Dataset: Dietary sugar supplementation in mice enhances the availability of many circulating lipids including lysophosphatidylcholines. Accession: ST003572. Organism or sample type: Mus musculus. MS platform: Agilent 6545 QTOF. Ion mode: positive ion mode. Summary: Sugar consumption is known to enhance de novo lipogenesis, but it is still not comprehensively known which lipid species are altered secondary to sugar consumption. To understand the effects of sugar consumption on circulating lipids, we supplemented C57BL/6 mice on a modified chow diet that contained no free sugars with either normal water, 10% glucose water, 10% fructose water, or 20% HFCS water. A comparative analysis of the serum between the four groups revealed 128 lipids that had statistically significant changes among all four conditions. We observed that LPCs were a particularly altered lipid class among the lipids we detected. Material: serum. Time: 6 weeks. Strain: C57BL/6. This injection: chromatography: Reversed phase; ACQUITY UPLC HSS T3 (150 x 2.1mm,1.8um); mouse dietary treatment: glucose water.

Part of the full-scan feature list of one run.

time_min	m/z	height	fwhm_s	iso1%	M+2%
1.42	176.1	3.6e2	4	-	-
1.43	385.3	1.4e3	2	-	-
1.43	156.1	8.0e2	4	-	-
1.43	155.1	6.8e2	9	-	-
1.43	211.1	5.6e2	10	-	-
1.43	541.3	5.2e2	3	-	-
1.43	221.1	4.9e2	4	-	-
1.43	194.1	4.7e2	17	-	-
1.44	291.1	1.5e3	5	-	-
1.44	216.1	1.4e3	3	-	-
1.44	409.2	1.4e3	4	18	-
1.44	453.2	1.0e3	3	-	-
1.44	245.1	9.3e2	8	-	-
1.44	271.0	7.7e2	3	-	-
1.44	497.2	6.0e2	4	-	-
1.44	186.1	5.7e2	4	-	-
1.44	165.1	4.6e2	5	-	-
1.44	333.1	4.5e2	5	-	-
1.45	177.1	1.5e3	9	-	-
1.45	167.1	9.4e2	10	-	-
1.45	240.1	7.5e2	6	-	-
1.45	301.2	6.0e2	7	-	-
1.45	446.3	5.4e2	9	-	-
1.45	315.0	4.8e2	2	-	-
1.45	244.2	3.9e2	3	-	-
1.45	534.3	3.2e2	7	-	-
1.46	190.1	1.6e3	3	-	-
1.46	245.1	1.4e3	3	-	-
1.46	185.1	1.2e3	4	-	-
1.46	156.0	9.1e2	5	-	-
1.46	169.1	8.7e2	3	-	-
1.46	358.2	8.4e2	9	-	-
1.46	172.1	7.6e2	4	-	-
1.46	289.1	6.6e2	4	-	-
1.46	181.0	6.0e2	4	-	-
1.46	319.2	5.8e2	5	-	-
1.46	236.2	5.0e2	8	-	-
1.46	490.3	4.6e2	5	-	-
1.46	267.1	4.5e2	3	-	-
1.46	260.2	4.5e2	12	-	-
1.47	233.2	6.1e2	6	-	-
1.47	184.2	5.7e2	10	-	-
1.47	303.1	4.9e2	4	-	-
1.47	231.1	4.9e2	5	-	-
1.47	386.2	4.6e2	7	-	-
1.47	347.2	3.1e2	3	-	-
1.47	402.3	8.2e2	5	-	-
1.47	297.2	6.7e2	7	-	-
1.47	275.1	6.3e2	5	-	-
1.47	233.1	6.2e2	5	-	-
1.47	209.1	4.2e2	15	-	-
1.47	298.2	3.5e2	7	-	-
1.47	474.3	3.4e2	3	-	-
1.48	265.0	7.0e2	13	-	-
1.49	286.9	4.4e2	6	-	-
1.50	342.2	5.4e2	5	-	-
1.50	230.2	4.3e2	7	-	-
1.50	280.9	3.1e2	6	-	-
1.51	203.1	1.1e3	5	-	-
1.51	242.9	7.9e2	11	-	-
1.51	462.8	5.3e2	8	-	-
1.51	391.8	5.1e2	5	-	-
1.51	660.8	4.2e2	4	-	-
1.51	199.1	3.1e2	4	-	-
1.52	300.7	9.0e2	4	-	-
1.52	193.1	8.7e2	4	-	-
1.52	202.2	4.7e2	7	-	-
1.53	384.2	4.4e2	8	-	-
1.54	215.1	9.6e2	3	-	-
1.54	434.8	9.4e2	4	-	-
1.54	209.2	7.7e2	2	-	-
1.54	351.9	6.3e2	4	-	-
1.54	202.1	5.8e2	6	-	-
1.54	289.2	5.4e2	8	-	-
1.54	186.2	5.2e2	3	-	-
1.54	340.2	5.0e2	4	-	-
1.54	567.4	4.6e2	2	-	-
1.54	400.3	4.5e2	3	-	-
1.54	302.2	4.5e2	5	-	-
1.54	428.3	3.7e2	2	-	-
1.54	227.1	3.0e2	3	-	-
1.54	435.3	2.8e2	2	-	-
1.55	351.6	1.6e3	5	-	-
1.55	1051.7	1.2e3	4	61	-
1.55	440.9	6.7e2	22	-	-
1.55	204.1	6.3e2	4	-	-
1.55	456.8	4.8e2	7	-	-
1.55	195.1	4.8e2	2	-	-
1.55	311.2	3.4e2	5	-	-
1.55	273.1	2.9e2	2	-	-
1.55	325.2	2.8e2	5	-	-
1.56	576.4	8.5e2	4	-	-
1.56	356.2	4.1e2	6	-	-
1.56	229.1	2.9e2	2	-	-
1.56	347.2	2.6e2	3	-	-
1.56	287.1	9.2e2	2	-	-
1.56	576.9	4.8e2	4	-	-
1.56	236.9	3.0e2	6	-	-
1.56	180.1	2.8e2	6	-	-
1.56	331.2	2.7e2	5	-	-
1.57	418.9	1.1e3	22	-	-
1.57	209.2	8.2e2	2	-	-
1.57	184.2	7.6e2	2	-	-
1.57	334.7	6.7e2	4	-	-
1.57	345.2	4.8e2	8	-	-
1.57	320.2	4.6e2	3	-	-
1.57	814.8	4.1e2	15	-	-
1.57	223.1	4.0e2	5	-	-
1.57	533.4	3.8e2	3	-	-
1.58	414.3	3.7e2	4	-	-
1.58	241.1	3.4e2	4	-	-
1.58	267.1	2.7e2	2	-	-
1.59	238.1	1.0e3	6	-	-
1.59	175.1	7.1e2	5	-	-
1.59	792.8	5.9e2	26	-	-
1.59	638.8	4.7e2	15	-	-
1.59	264.2	3.5e2	3	-	-
1.59	257.2	3.4e2	4	-	-
1.59	488.3	3.3e2	5	-	-
1.60	170.1	4.7e2	7	-	-
1.60	990.7	3.1e2	13	-	-
1.61	670.4	9.1e2	5	29	-
1.61	237.1	8.3e2	5	-	-
1.61	197.1	7.5e2	6	-	-
1.61	204.2	4.4e2	7	-	-
1.61	444.3	3.5e2	6	-	-
1.61	255.2	3.4e2	3	-	-
1.61	198.1	3.0e2	3	-	-
1.61	159.1	1.1e3	8	-	-
1.61	211.1	1.1e3	9	-	-
1.61	251.1	1.0e3	8	-	-
1.61	309.2	9.0e2	3	-	-
1.61	570.3	5.3e2	7	-	-
1.61	216.2	4.5e2	2	-	-
1.61	412.9	4.3e2	20	-	-
1.61	428.3	4.3e2	4	-	-
1.61	400.3	3.8e2	4	-	-
1.61	610.8	3.2e2	8	-	-
1.62	257.1	1.1e3	7	-	-
1.62	184.2	7.2e2	5	-	-
1.62	345.2	6.6e2	7	-	-
1.62	179.1	4.5e2	8	-	-
1.62	472.3	4.3e2	5	-	-
1.62	212.2	3.8e2	6	-	-
1.62	716.4	3.2e2	14	-	-
1.62	269.2	2.8e2	3	-	-
1.63	273.2	1.7e3	8	19	-
1.63	329.2	3.8e2	5	-	-
1.64	251.2	6.4e2	9	-	-
1.64	616.8	5.3e2	22	-	-
1.64	216.2	4.6e2	4	-	-
1.64	282.3	4.4e2	6	-	-
1.64	323.2	3.2e2	7	-	-
1.64	281.2	2.6e2	6	-	-
1.64	266.2	2.6e2	3	-	-
1.66	296.2	1.5e3	7	23	-
1.66	151.1	3.3e2	2	-	-
1.66	237.1	3.5e2	6	-	-
1.66	848.5	3.0e2	6	-	-
1.66	588.8	3.0e2	8	-	-
1.67	668.0	1.3e3	14	41	-
1.67	446.0	1.2e3	12	-	-
1.67	760.5	3.4e2	10	-	-
1.68	414.2	2.8e2	4	-	-
1.69	332.2	5.3e2	8	-	-
1.70	513.4	4.8e2	2	-	-
1.70	327.1	4.7e2	7	-	-
1.70	165.1	4.4e2	5	-	-
1.70	1166.7	3.0e2	2	-	-
1.71	220.1	1.6e3	4	-	-
1.71	222.1	6.2e2	8	-	-
1.71	445.6	1.4e3	12	-	-
1.71	266.2	1.1e3	3	-	-
1.71	378.3	3.5e2	6	-	-
1.72	668.5	1.2e3	10	-	-
1.72	334.3	1.2e3	5	-	-
1.72	198.2	9.0e2	6	-	-
1.72	403.2	6.4e2	9	-	-
1.72	231.1	3.5e2	4	-	-
1.72	197.2	3.2e2	5	-	-
1.74	968.7	5.4e2	103	-	-
1.74	244.2	4.5e2	3	-	-
1.74	513.4	4.5e2	3	-	-
1.74	246.2	3.1e2	4	-	-
1.74	848.5	3.1e2	5	-	-
1.75	207.1	5.9e2	6	-	-
1.75	230.2	4.8e2	3	-	-
1.75	208.2	3.9e2	5	-	-
1.76	163.1	3.5e2	4	-	-
1.76	225.1	1.3e3	6	-	-
1.76	265.1	7.6e2	9	-	-
1.76	227.2	4.8e2	5	-	-
1.77	293.2	4.1e2	5	-	-
1.78	278.2	1.1e3	8	-	-
1.78	449.2	1.0e3	7	-	-
1.78	385.3	9.1e2	6	-	-
1.78	466.2	7.9e2	5	-	-
1.78	214.2	3.6e2	10	-	-
1.78	315.2	3.6e2	7	-	-
1.79	184.2	1.0e3	5	-	-
